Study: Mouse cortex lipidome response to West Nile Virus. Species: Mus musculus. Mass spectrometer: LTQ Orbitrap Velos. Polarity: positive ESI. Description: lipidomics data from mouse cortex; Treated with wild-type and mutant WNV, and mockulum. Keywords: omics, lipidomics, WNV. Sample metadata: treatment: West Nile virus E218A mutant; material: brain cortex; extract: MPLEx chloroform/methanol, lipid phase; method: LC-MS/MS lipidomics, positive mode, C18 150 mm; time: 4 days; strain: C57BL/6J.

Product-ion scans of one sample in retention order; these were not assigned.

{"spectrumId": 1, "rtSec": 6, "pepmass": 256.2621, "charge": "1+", "mass": [74.036,88.120,167.031,174.131,200.165,209.158,215.813,228.216,238.128,239.207], "y": [7,12,6,9,8,11,13,10,100,62]}

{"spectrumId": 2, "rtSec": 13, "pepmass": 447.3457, "mass": [85.116,141.143,148.983,289.061,307.236,383.925,401.835,402.840,429.109,431.077], "y": [10,78,5,100,28,5,9,6,8,40]}

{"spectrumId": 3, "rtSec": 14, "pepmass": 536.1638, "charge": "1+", "mass": [149.044,167.055,221.084,223.063,281.050,299.061,341.017,344.975,359.028,415.035], "y": [66,17,11,11,85,100,9,30,17,42]}

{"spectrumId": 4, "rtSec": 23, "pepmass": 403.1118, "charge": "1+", "mass": [317.991,318.901,329.193,358.017,358.938,366.411,367.244,384.464,385.246,386.147], "y": [16,13,6,100,8,9,6,15,48,21]}

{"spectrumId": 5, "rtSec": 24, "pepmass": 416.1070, "mass": [256.236,328.122,330.803,331.789,353.023,371.235,371.950,398.256,399.279,401.872], "y": [5,5,62,21,14,100,6,14,15,7]}

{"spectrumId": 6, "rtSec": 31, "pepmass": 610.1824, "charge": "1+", "mass": [149.044,221.084,239.094,281.051,285.009,299.061,355.069,400.984,415.035,418.996], "y": [16,28,11,15,26,19,100,7,8,8]}

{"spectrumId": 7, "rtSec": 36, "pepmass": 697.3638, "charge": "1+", "mass": [305.343,323.285,339.983,599.634,612.965,644.547,652.494,653.377,678.891,680.231], "y": [27,97,23,23,16,14,21,21,31,100]}

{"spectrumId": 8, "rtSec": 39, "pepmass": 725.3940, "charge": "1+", "mass": [340.124,351.191,627.659,639.817,662.640,680.311,689.796,707.238,708.188,716.226], "y": [13,100,28,15,9,16,15,37,53,10]}

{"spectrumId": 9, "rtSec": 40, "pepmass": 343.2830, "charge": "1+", "mass": [101.071,119.104,231.063,240.300,243.010,284.792,298.087,306.975,324.985,326.119], "y": [17,35,100,21,51,13,23,23,44,22]}

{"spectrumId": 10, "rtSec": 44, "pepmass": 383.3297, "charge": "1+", "mass": [247.229,284.974,310.313,323.006,324.866,337.802,338.857,341.853,365.136,365.739], "y": [25,15,15,16,14,17,27,17,100,18]}

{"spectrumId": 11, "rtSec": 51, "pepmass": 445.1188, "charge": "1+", "mass": [340.980,359.953,385.086,400.148,426.825,427.797,429.018], "y": [5,8,4,12,16,12,100]}

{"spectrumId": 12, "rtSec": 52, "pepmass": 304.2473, "mass": [147.112,154.182,219.023,229.138,247.163,259.099,259.916,260.975,286.005,287.203], "y": [20,21,22,28,25,30,34,21,100,99]}

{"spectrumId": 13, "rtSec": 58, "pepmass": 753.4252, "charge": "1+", "mass": [340.005,361.414,379.395,669.056,708.628,709.672,717.700,734.791,735.643,736.444], "y": [27,40,100,21,48,14,17,15,32,25]}

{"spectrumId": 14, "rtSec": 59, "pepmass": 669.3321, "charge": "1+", "mass": [295.348,484.341,583.708,584.874,589.812,606.035,624.596,650.868,651.800,652.534], "y": [100,22,48,22,26,33,67,41,81,83]}

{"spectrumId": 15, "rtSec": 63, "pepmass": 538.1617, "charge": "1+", "mass": [281.038,282.150,283.095,505.077,520.378,521.157], "y": [12,6,9,33,8,100]}

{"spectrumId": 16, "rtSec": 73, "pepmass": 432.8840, "mass": [208.965,210.910,318.870,320.875,322.879], "y": [8,12,10,100,63]}

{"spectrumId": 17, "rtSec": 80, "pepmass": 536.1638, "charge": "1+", "mass": [149.044,167.055,221.084,223.063,225.042,281.050,299.061,344.975,359.028,415.036], "y": [69,16,12,9,8,75,100,33,10,14]}

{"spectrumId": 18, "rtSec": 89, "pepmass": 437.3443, "mass": [322.863,323.908,324.874,352.864,391.357,392.179,392.858,393.716,415.170,418.971], "y": [50,7,95,5,23,100,14,7,5,17]}

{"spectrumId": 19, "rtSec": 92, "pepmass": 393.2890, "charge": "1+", "mass": [113.071,148.993,150.029,166.964,168.164,280.169,281.185,308.949,348.151,349.176], "y": [57,89,100,34,38,100,88,69,54,54]}

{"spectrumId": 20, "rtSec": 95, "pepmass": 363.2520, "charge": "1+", "mass": [99.128,149.001,247.057,265.014,344.912], "y": [28,18,100,24,15]}

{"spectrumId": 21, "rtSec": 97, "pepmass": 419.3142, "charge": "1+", "mass": [127.077,148.920,275.060,293.067,333.776,334.824,374.265,375.027,401.269,402.156], "y": [58,12,100,50,4,10,8,5,19,5]}

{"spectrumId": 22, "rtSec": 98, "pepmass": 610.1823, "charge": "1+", "mass": [149.044,221.084,239.094,281.050,285.009,299.061,355.069,400.984,415.034,418.994], "y": [17,26,11,14,28,20,100,10,9,6]}

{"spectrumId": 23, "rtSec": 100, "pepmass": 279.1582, "mass": [148.971,167.021,205.048,223.165,243.203,261.122], "y": [27,8,100,4,6,13]}

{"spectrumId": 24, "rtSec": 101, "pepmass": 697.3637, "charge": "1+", "mass": [305.301,323.340,340.104,512.389,611.652,634.476,636.813,662.060,679.575,680.390], "y": [16,86,25,23,24,17,30,21,70,100]}

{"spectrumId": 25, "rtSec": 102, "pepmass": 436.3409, "mass": [98.984,128.953,165.947,176.211,178.223,208.951,210.949,212.946,223.988,322.917], "y": [100,28,5,5,5,6,25,15,5,5]}

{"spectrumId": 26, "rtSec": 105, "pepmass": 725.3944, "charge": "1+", "mass": [333.362,339.935,351.279,627.510,639.762,663.076,671.823,680.507,707.252,708.343], "y": [28,45,100,15,29,11,10,30,82,63]}

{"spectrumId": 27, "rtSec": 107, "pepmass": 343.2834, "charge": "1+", "mass": [100.910,118.918,231.048,239.206,240.134,242.985,280.288,299.218,300.114,325.080], "y": [20,25,100,8,41,70,12,18,9,30]}

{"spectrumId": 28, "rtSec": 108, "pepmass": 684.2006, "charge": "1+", "mass": [149.045,221.084,225.043,239.094,281.049,285.009,299.061,341.017,355.069,359.027], "y": [60,40,38,15,22,33,23,70,32,100]}

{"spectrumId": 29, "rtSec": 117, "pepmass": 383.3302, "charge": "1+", "mass": [151.150,247.228,267.224,284.971,287.115,298.947,309.366,338.864,365.163,366.131], "y": [14,17,11,17,10,17,10,15,100,19]}

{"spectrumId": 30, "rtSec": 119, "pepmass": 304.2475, "mass": [109.004,164.845,171.202,201.181,215.190,218.877,249.921,260.850,286.253,287.074], "y": [17,21,25,17,11,19,14,13,100,95]}
